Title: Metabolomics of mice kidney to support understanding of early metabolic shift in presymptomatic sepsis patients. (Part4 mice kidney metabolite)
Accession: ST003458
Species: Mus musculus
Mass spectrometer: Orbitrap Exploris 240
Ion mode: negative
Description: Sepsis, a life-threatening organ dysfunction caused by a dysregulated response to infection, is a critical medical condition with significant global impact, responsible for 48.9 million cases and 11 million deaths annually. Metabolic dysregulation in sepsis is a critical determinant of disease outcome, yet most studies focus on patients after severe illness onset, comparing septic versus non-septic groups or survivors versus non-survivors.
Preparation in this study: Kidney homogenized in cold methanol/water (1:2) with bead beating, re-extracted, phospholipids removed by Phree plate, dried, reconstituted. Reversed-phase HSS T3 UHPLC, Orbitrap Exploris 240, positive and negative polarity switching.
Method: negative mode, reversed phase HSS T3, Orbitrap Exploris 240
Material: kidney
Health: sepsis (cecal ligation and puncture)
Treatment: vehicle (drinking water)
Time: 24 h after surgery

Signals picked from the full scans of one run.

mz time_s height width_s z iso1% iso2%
329.990 111 7.1e4 3 - - -
102.949 112 2.4e5 24 - - -
250.965 112 2.4e5 5 - - -
101.941 112 1.3e5 28 - - -
143.935 112 1.0e5 26 - - -
307.000 112 9.4e4 5 - - -
252.962 112 8.4e4 5 - - -
258.999 112 8.3e4 5 - - -
273.972 112 5.6e4 5 - - -
328.982 112 2.3e5 3 - - -
240.937 112 1.9e5 5 - - -
242.934 112 1.3e5 5 - - -
318.953 112 1.1e5 3 - - -
285.103 112 9.2e4 2 - - -
582.866 112 9.1e4 4 1 36 -
374.987 112 8.5e4 3 - - -
276.913 112 8.0e4 5 - - -
213.918 112 7.1e4 3 - - -
278.910 112 6.6e4 5 - - -
356.098 113 1.0e5 3 - - -
323.029 113 7.3e4 3 - - -
299.919 113 6.4e4 12 - - -
549.168 114 7.4e4 3 - - -
511.793 114 7.0e4 13 - - -
243.099 114 5.7e4 3 - - -
337.997 114 3.4e5 3 1 11 30
348.026 114 2.6e5 3 1 11 -
348.859 114 1.9e5 14 - - -
173.093 114 1.6e5 3 - - -
239.903 114 1.0e5 13 - - -
303.029 114 8.7e4 3 - - -
291.992 114 7.9e4 3 - - -
236.929 114 7.0e4 14 - - -
304.869 115 1.9e5 14 - - -
274.859 115 7.1e4 14 - - -
302.021 115 6.2e4 3 - - -
332.110 115 6.1e4 5 - - -
305.029 115 6.1e4 3 - - -
331.962 115 6.0e4 3 - - -
126.881 116 1.1e5 17 - - -
338.085 116 7.0e4 3 - - -
160.842 116 4.2e5 8 1 3 104
155.874 116 1.7e5 13 - - -
272.958 116 1.7e5 3 - - -
258.978 116 1.5e5 3 - - -
304.984 116 1.4e5 3 - - -
128.035 116 1.2e5 3 - - -
305.992 116 1.1e5 3 - - -
157.872 116 1.0e5 12 - - -
170.833 116 1.0e5 13 - - -
183.848 116 9.4e4 6 - - -
463.923 116 8.5e4 3 - - -
284.926 116 8.5e4 3 - - -
262.929 116 7.9e4 3 - - -
187.861 116 7.5e4 6 - - -
256.955 116 7.4e4 12 - - -
320.903 116 7.1e4 3 - - -
168.836 116 7.0e4 12 - - -
172.868 116 6.8e4 25 - - -
339.838 116 6.8e4 7 1 15 41
185.845 116 6.7e4 6 - - -
322.900 116 6.1e4 3 - - -
228.968 116 6.0e4 3 - - -
238.858 116 5.8e4 6 - - -
172.830 116 5.7e4 12 - - -
171.077 117 5.9e4 6 - - -
333.121 117 5.8e4 3 - - -
244.167 118 2.0e5 3 - - -
255.822 118 1.5e5 12 - - -
153.913 118 1.1e5 12 - - -
261.109 118 6.6e4 3 - - -
248.904 118 6.2e4 12 - - -
303.913 118 5.8e4 11 - - -
317.937 119 3.1e5 4 1 9 61
219.845 119 2.7e5 12 - - -
203.067 119 6.5e4 3 - - -
465.787 119 6.5e4 13 - - -
336.859 119 6.2e4 14 - - -
257.819 120 1.5e5 12 - - -
270.157 120 8.4e4 4 - - -
197.808 121 2.8e5 12 - - -
195.811 121 2.2e5 9 - - -
199.805 121 1.4e5 12 - - -
119.908 121 9.6e4 7 - - -
283.856 121 8.6e4 7 - - -
230.843 121 7.4e4 8 - - -
285.853 121 5.6e4 7 - - -
229.874 121 1.8e5 12 - - -
228.846 121 9.5e4 9 - - -
265.851 121 6.7e4 9 - - -
231.871 121 6.1e4 12 - - -
102.934 121 5.7e4 3 - - -
197.902 122 4.0e5 12 - - -
163.847 122 2.9e5 8 - - -
161.850 122 2.6e5 8 - - -
209.834 122 2.4e5 8 - - -
187.874 122 1.8e5 8 - - -
219.863 122 1.6e5 8 - - -
221.842 122 1.6e5 12 - - -
129.867 122 1.5e5 9 - - -
199.899 122 1.3e5 12 - - -
189.870 122 1.2e5 8 - - -
238.875 122 1.2e5 11 - - -
179.936 122 1.1e5 14 - - -
123.878 122 9.6e4 9 - - -
213.873 122 9.3e4 7 - - -
165.844 122 9.0e4 7 - - -
265.890 122 9.0e4 7 - - -
307.856 122 8.5e4 13 - - -
275.919 122 6.9e4 11 - - -
163.941 123 1.4e5 14 - - -
144.923 123 1.3e5 8 - - -
123.902 123 1.3e5 27 - - -
173.926 123 1.1e5 8 - - -
293.885 123 9.4e4 8 - - -
223.902 123 9.2e4 11 - - -
143.884 123 9.1e4 7 - - -
148.879 123 9.1e4 13 - - -
85.947 123 8.6e4 8 - - -
133.907 123 7.6e4 14 - - -
145.881 123 6.1e4 7 - - -
115.921 124 6.0e4 5 - - -
180.917 125 8.1e4 6 - - -
115.021 125 7.9e4 6 - - -
232.976 126 3.5e5 3 - - -
313.004 126 3.0e5 3 - - -
178.920 126 3.0e5 6 - - -
268.978 126 2.9e5 4 - - -
229.952 126 2.7e5 5 - - -
188.949 126 2.6e5 4 - - -
187.978 126 2.4e5 5 - - -
229.972 126 1.8e5 5 - - -
203.014 126 1.6e5 4 - - -
144.959 126 1.6e5 4 - - -
185.963 126 1.4e5 4 - - -
221.012 126 1.3e5 3 - - -
332.900 126 1.2e5 4 - - -
464.943 126 1.0e5 4 1 10 -
201.038 126 9.9e4 3 - - -
242.979 126 9.7e4 3 - - -
71.014 126 9.3e4 3 - - -
377.898 126 8.5e4 6 1 14 -
234.976 126 8.4e4 4 - - -
376.926 126 8.3e4 3 - - -
375.918 126 8.3e4 3 - - -
240.983 126 5.8e4 4 - - -
244.968 126 4.2e5 3 1 11 -
155.952 126 3.3e5 3 - - -
241.974 126 2.1e5 3 - - -
199.978 126 2.1e5 3 - - -
183.947 126 2.1e5 3 - - -
225.957 126 1.6e5 3 - - -
227.973 126 1.4e5 3 - - -
87.009 126 1.2e5 4 - - -
99.926 126 1.1e5 5 - - -
392.885 126 9.0e4 6 1 16 -
245.965 126 7.7e4 3 - - -
174.962 126 7.1e4 3 - - -
346.880 127 2.2e5 6 1 16 -
420.916 127 1.3e5 5 1 34 -
189.957 127 6.1e4 8 - - -
262.087 128 8.5e4 3 - - -
186.923 128 6.8e4 6 - - -
267.944 128 6.2e4 6 - - -
233.947 129 1.3e5 9 - - -
262.909 129 1.1e5 9 - - -
334.880 129 6.0e4 8 - - -
256.911 129 5.8e4 6 - - -
102.934 129 5.7e4 9 - - -
132.868 129 3.2e5 8 - - -
134.865 129 2.5e5 9 - - -
223.918 129 1.8e5 9 - - -
260.909 129 7.1e4 6 - - -
259.910 129 6.8e4 6 - - -
179.928 129 6.8e4 9 - - -
213.889 130 3.4e5 11 - - -
215.886 130 2.3e5 11 - - -
169.899 130 9.6e4 10 - - -
171.896 130 6.6e4 10 - - -
228.099 131 1.4e5 4 1 12 -
257.819 131 1.1e5 10 - - -
187.109 131 9.1e4 4 - - -
362.042 132 1.6e5 4 1 14 -
352.013 133 2.2e5 4 1 10 27
173.093 133 1.5e5 4 - - -
255.822 133 1.0e5 10 - - -
219.845 134 1.7e5 10 - - -
100.934 135 2.1e5 7 - - -
102.934 135 7.0e4 5 - - -
199.899 136 1.5e5 8 - - -
123.902 136 1.5e5 12 - - -
153.913 136 1.3e5 8 - - -
223.902 136 9.9e4 8 - - -
275.919 136 7.9e4 7 - - -
303.913 136 7.9e4 7 - - -
252.916 136 5.8e4 7 - - -
187.874 137 1.5e5 7 - - -
221.842 137 1.2e5 10 - - -
213.873 137 9.1e4 7 - - -
228.846 137 7.2e4 7 - - -
169.907 137 5.9e4 7 - - -
129.936 137 3.7e5 7 - - -
144.923 137 2.4e5 6 1 6 -
201.957 137 2.3e5 3 - - -
163.847 137 2.3e5 7 - - -
161.850 137 2.2e5 7 - - -
219.863 137 1.6e5 7 - - -
173.926 137 1.5e5 7 - - -
157.968 137 1.4e5 3 - - -
195.811 137 1.3e5 10 - - -
119.908 137 1.3e5 5 - - -
129.867 137 1.2e5 9 - - -
238.875 137 1.2e5 7 - - -
189.870 137 1.1e5 7 - - -
101.934 137 1.0e5 3 - - -
293.885 137 1.0e5 9 - - -
99.926 137 9.4e4 3 - - -
85.947 137 9.2e4 7 - - -
123.878 137 8.8e4 8 - - -
143.884 137 8.0e4 8 - - -
199.805 137 8.0e4 10 - - -
165.844 137 7.6e4 6 - - -
134.895 137 7.5e4 3 - - -
265.890 137 7.4e4 9 - - -
115.921 137 7.2e4 5 - - -
210.880 137 6.0e4 7 - - -
283.856 137 5.9e4 7 - - -
133.907 138 1.1e5 8 - - -
148.879 138 1.0e5 10 - - -
102.934 139 6.6e4 7 - - -
237.055 140 1.7e5 3 - - -
350.925 140 1.0e5 6 - - -
274.859 140 8.0e4 12 - - -
157.931 140 6.0e4 6 - - -
293.975 140 4.0e5 4 1 8 6
233.953 140 4.0e5 3 - - -
510.005 140 3.4e5 3 1 18 -
301.982 140 3.3e5 3 1 12 7
273.917 140 3.3e5 3 - - -
248.976 140 3.3e5 3 - - -
283.946 140 3.2e5 3 - - -
463.999 140 2.5e5 3 1 26 -
223.924 140 2.4e5 3 - - -
102.949 140 2.4e5 14 - - -
275.913 140 2.2e5 3 - - -
336.992 140 2.2e5 3 1 16 -
394.016 140 2.2e5 3 1 15 -
290.987 140 2.0e5 3 - - -
413.064 140 2.0e5 3 - - -
326.964 140 1.9e5 4 1 13 33
440.038 140 1.8e5 3 - - -
535.034 140 1.6e5 3 - - -
232.931 140 1.5e5 6 1 16 -
341.993 140 1.5e5 3 - - -
405.899 140 1.4e5 3 1 23 -
238.948 140 1.3e5 5 - - -
717.883 140 1.3e5 3 1 30 -
613.050 140 1.3e5 3 - - -
554.950 140 1.2e5 3 1 37 -
334.977 140 1.2e5 3 - - -
338.972 140 1.2e5 4 - - -
188.941 140 1.2e5 6 1 16 -
285.942 140 1.1e5 3 - - -
225.921 140 9.6e4 3 - - -
290.971 140 8.5e4 4 - - -
264.013 140 7.7e4 4 - - -
399.021 140 7.6e4 3 - - -
230.966 140 7.6e4 4 - - -
408.989 140 7.5e4 3 - - -
388.989 140 7.5e4 3 - - -
413.002 140 7.1e4 3 - - -
405.027 140 7.1e4 3 - - -
237.940 140 6.5e4 3 - - -
431.988 140 6.4e4 3 - - -
294.962 140 6.2e4 3 - - -
143.952 140 6.2e4 5 - - -
296.923 140 5.7e4 3 - - -
404.980 140 5.7e4 4 - - -
282.937 141 3.3e5 5 - - -
274.906 141 2.5e5 5 - - -
308.885 141 1.6e5 6 1 8 104
118.993 141 1.3e5 15 - - -
284.934 141 1.1e5 5 - - -
499.976 141 1.0e5 4 1 15 41
229.937 141 7.4e4 6 - - -
449.910 141 6.3e4 3 - - -
185.947 141 5.9e4 6 - - -
272.909 142 3.7e5 6 - - -
160.842 142 3.2e5 6 - - -
162.839 142 3.1e5 6 - - -
132.868 142 2.8e5 5 - - -
134.865 142 2.0e5 6 - - -
360.953 142 1.8e5 6 1 18 -
614.838 142 1.0e5 6 - - -
164.836 142 8.8e4 6 - - -
406.959 142 8.5e4 6 - - -
126.881 142 8.3e4 6 - - -
305.944 142 7.7e4 4 - - -
136.863 142 7.6e4 6 - - -
312.879 142 5.8e4 6 - - -
183.848 142 5.8e4 5 - - -
155.874 142 1.8e5 6 - - -
157.872 142 1.3e5 5 - - -
170.833 142 1.1e5 13 - - -
168.836 143 5.9e4 8 - - -
129.936 144 4.2e5 3 - - -
116.929 144 3.2e5 102 - - -
144.923 144 2.4e5 3 - - -
173.926 144 1.7e5 3 - - -
85.947 144 1.3e5 3 - - -
101.934 144 1.2e5 3 - - -
201.957 144 1.2e5 3 - - -
134.895 144 1.0e5 3 - - -
115.921 144 8.9e4 3 - - -
157.968 144 8.4e4 3 - - -
99.926 144 7.7e4 3 - - -
235.076 144 6.9e4 4 - - -
285.874 144 6.4e4 4 - - -
272.173 145 8.9e4 4 - - -
303.913 145 8.5e4 8 - - -
252.916 145 6.0e4 7 - - -
132.868 147 3.2e5 7 - - -
134.865 147 2.6e5 7 - - -
180.900 147 9.8e4 15 - - -
136.863 147 9.7e4 7 - - -
170.871 147 8.4e4 27 - - -
136.910 148 8.2e4 11 - - -
219.845 149 2.4e5 55 - - -
229.874 149 2.0e5 16 - - -
157.872 149 1.4e5 7 - - -
197.808 150 2.6e5 11 - - -
155.874 150 2.2e5 7 - - -
195.811 150 2.1e5 8 - - -
199.805 150 1.2e5 8 - - -
256.955 150 6.1e4 39 - - -
221.842 151 1.8e5 35 - - -
228.846 151 1.1e5 13 - - -
255.822 151 1.1e5 51 - - -
134.988 151 8.9e4 102 - - -
265.851 151 6.9e4 13 - - -
163.847 151 3.5e5 14 1 3 33
161.850 151 3.2e5 14 - - -
209.834 151 2.8e5 14 - - -
219.863 152 2.1e5 14 - - -
129.867 152 1.7e5 14 - - -
238.875 153 1.5e5 14 - - -
213.873 153 1.1e5 14 - - -
230.843 153 7.6e4 14 - - -
100.934 154 3.5e5 3 - - -
187.874 154 2.1e5 14 - - -
189.871 154 1.4e5 15 - - -
265.890 154 9.3e4 14 - - -
283.856 154 9.2e4 14 - - -
210.879 154 7.2e4 14 - - -
119.908 154 7.1e4 6 - - -
145.881 154 6.2e4 14 - - -
293.885 154 1.1e5 14 - - -
143.884 154 9.4e4 14 - - -
248.903 154 7.7e4 14 - - -
169.907 154 6.0e4 15 - - -
275.918 155 8.5e4 6 - - -
91.912 155 8.1e4 16 - - -
100.934 156 2.9e5 4 - - -
228.968 157 3.7e5 6 - - -
132.868 157 3.2e5 7 - - -
134.865 157 2.5e5 6 - - -
102.949 157 2.4e5 13 - - -
262.015 157 2.0e5 5 1 9 10
234.934 157 1.2e5 6 - - -
219.928 157 9.0e4 4 - - -
292.871 158 3.9e5 5 1 7 9
298.906 158 3.9e5 6 1 8 60
218.939 158 3.6e5 6 1 5 32
217.931 158 3.3e5 4 - - -
227.960 158 2.1e5 6 - - -
256.894 158 2.0e5 5 - - -
155.874 158 1.9e5 7 - - -
208.910 158 1.9e5 6 - - -
439.032 158 1.7e5 3 1 28 -
348.888 158 1.7e5 4 1 11 65
275.906 158 1.5e5 6 - - -
210.958 158 1.5e5 6 - - -
253.908 158 1.5e5 3 - - -
290.010 158 1.4e5 5 - - -
385.891 158 1.3e5 4 1 15 -
312.911 158 1.3e5 5 - - -
244.963 158 1.3e5 6 - - -
311.883 158 1.3e5 5 - - -
250.905 158 1.2e5 5 - - -
210.907 158 1.2e5 5 - - -
244.004 158 1.2e5 5 - - -
256.963 158 1.0e5 6 - - -
313.880 158 9.7e4 5 - - -
136.863 158 9.4e4 11 - - -
330.916 158 8.8e4 6 1 14 31
260.934 158 7.8e4 6 - - -
255.905 158 7.7e4 3 - - -
286.882 158 6.9e4 5 - - -
345.052 158 6.3e4 3 - - -
225.934 158 6.0e4 5 - - -
